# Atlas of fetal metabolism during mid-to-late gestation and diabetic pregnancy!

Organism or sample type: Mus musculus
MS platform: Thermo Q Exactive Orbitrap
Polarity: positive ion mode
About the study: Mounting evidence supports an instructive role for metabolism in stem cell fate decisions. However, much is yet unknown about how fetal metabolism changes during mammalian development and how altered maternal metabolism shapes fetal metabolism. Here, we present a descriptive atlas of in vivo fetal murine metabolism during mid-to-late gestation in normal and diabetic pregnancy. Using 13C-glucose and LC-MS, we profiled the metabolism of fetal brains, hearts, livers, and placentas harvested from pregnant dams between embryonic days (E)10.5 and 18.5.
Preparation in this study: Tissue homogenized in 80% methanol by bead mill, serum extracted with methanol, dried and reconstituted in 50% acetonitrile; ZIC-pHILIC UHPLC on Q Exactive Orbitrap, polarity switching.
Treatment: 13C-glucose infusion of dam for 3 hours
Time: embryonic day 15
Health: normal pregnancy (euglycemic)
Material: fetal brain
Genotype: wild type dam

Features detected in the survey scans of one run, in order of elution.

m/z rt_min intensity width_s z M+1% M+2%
212.1079 4.02 4.3e4 48 - - -
152.0370 4.02 4.0e4 38 - - -
472.1790 4.02 3.9e4 16 - - -
148.1326 4.02 3.8e4 19 - - -
107.0490 4.02 3.6e4 22 - - -
212.0533 4.02 2.9e4 29 - - -
212.1372 4.02 2.9e4 35 - - -
186.0751 4.02 2.7e4 41 - - -
203.1017 4.02 2.6e4 89 - - -
297.1431 4.02 2.3e4 29 - - -
437.1670 4.02 2.2e4 19 - - -
517.2001 4.02 2.1e4 19 - - -
374.1035 4.02 2.0e4 35 - - -
205.0631 4.02 1.8e4 22 - - -
478.2520 4.02 1.8e4 16 - - -
252.0887 4.02 1.6e4 32 - - -
279.1303 4.02 1.6e4 19 - - -
110.0711 4.02 1.5e4 60 - - -
301.1693 4.02 1.5e4 22 - - -
144.1011 4.08 1.4e5 10 - - -
245.0755 4.08 9.3e4 26 - - -
113.0344 4.08 8.3e4 26 - - -
147.1122 4.08 5.4e4 41 - - -
267.0572 4.08 4.3e4 29 - - -
171.1369 4.08 3.2e4 151 - - -
212.0521 4.08 2.8e4 41 - - -
120.0673 4.08 2.7e4 16 - - -
248.0628 4.08 2.3e4 22 - - -
251.0531 4.08 2.1e4 35 - - -
227.2107 4.08 1.4e4 64 - - -
198.1226 4.08 1.4e4 48 - - -
166.1432 4.13 1.6e5 25 - - -
478.1440 4.13 1.6e5 32 1 20 -
166.0913 4.13 1.4e5 32 - - -
166.1008 4.13 7.8e4 22 - - -
184.1169 4.13 6.7e4 29 - - -
227.1377 4.13 5.1e4 38 - - -
269.0728 4.13 4.5e4 29 - - -
212.1153 4.13 4.1e4 51 - - -
454.1169 4.13 3.5e4 16 - - -
480.1598 4.13 3.1e4 29 - - -
114.0987 4.13 2.3e4 25 - - -
180.1011 4.13 2.0e4 89 - - -
122.0808 4.13 1.5e4 25 - - -
176.0910 4.18 6.3e4 60 - - -
252.1236 4.18 6.0e4 22 - - -
189.0722 4.18 3.4e4 22 - - -
316.1602 4.18 3.2e4 104 - - -
247.0911 4.18 3.1e4 26 - - -
302.1580 4.18 2.9e4 16 - - -
330.0579 4.18 2.9e4 41 - - -
101.0597 4.18 2.4e4 16 - - -
214.0633 4.18 2.3e4 44 - - -
329.0823 4.18 2.3e4 26 - - -
251.1270 4.18 2.0e4 16 - - -
371.0301 4.18 1.9e4 16 - - -
158.0805 4.24 1.0e5 41 - - -
119.0699 4.24 8.8e4 22 - - -
250.1032 4.24 6.3e4 19 - - -
231.1067 4.24 5.0e4 28 - - -
254.1389 4.24 4.6e4 16 - - -
154.9896 4.24 4.5e4 16 - - -
258.0796 4.24 4.5e4 22 - - -
200.1272 4.24 4.1e4 44 - - -
208.0975 4.24 3.3e4 16 - - -
159.0618 4.24 2.6e4 13 - - -
255.1327 4.24 2.3e4 26 - - -
148.0960 4.29 9.2e4 32 - - -
601.3306 4.29 4.6e4 38 1 37 -
154.0716 4.29 4.0e4 25 - - -
212.1757 4.29 4.0e4 35 - - -
137.0878 4.29 3.3e4 22 - - -
212.0092 4.29 3.2e4 35 - - -
275.1584 4.29 3.0e4 13 - - -
384.1740 4.29 2.6e4 25 - - -
137.0025 4.29 2.4e4 19 - - -
200.0534 4.29 2.0e4 25 - - -
186.0865 4.29 2.0e4 25 - - -
362.1186 4.29 1.8e4 13 - - -
194.0472 4.29 1.7e4 16 - - -
175.0008 4.34 2.2e5 38 - - -
132.1414 4.34 2.1e5 19 - - -
138.0423 4.34 1.5e5 25 - - -
212.1273 4.34 1.5e5 54 - - -
307.1494 4.34 9.8e4 38 - - -
268.1739 4.34 6.5e4 19 - - -
168.0760 4.34 6.1e4 35 - - -
267.1323 4.34 5.7e4 38 - - -
129.1019 4.34 4.7e4 22 - - -
350.1426 4.34 3.6e4 25 - - -
274.1745 4.34 2.1e4 41 - - -
253.1277 4.34 2.0e4 44 - - -
227.1127 4.34 1.8e4 22 - - -
119.0350 4.34 1.7e4 25 - - -
201.1225 4.34 1.7e4 54 - - -
222.1064 4.39 2.1e5 32 1 14 15
132.0817 4.39 1.4e5 16 - - -
200.2363 4.39 1.1e5 41 - - -
132.1220 4.39 8.6e4 16 - - -
173.1276 4.39 7.6e4 38 - - -
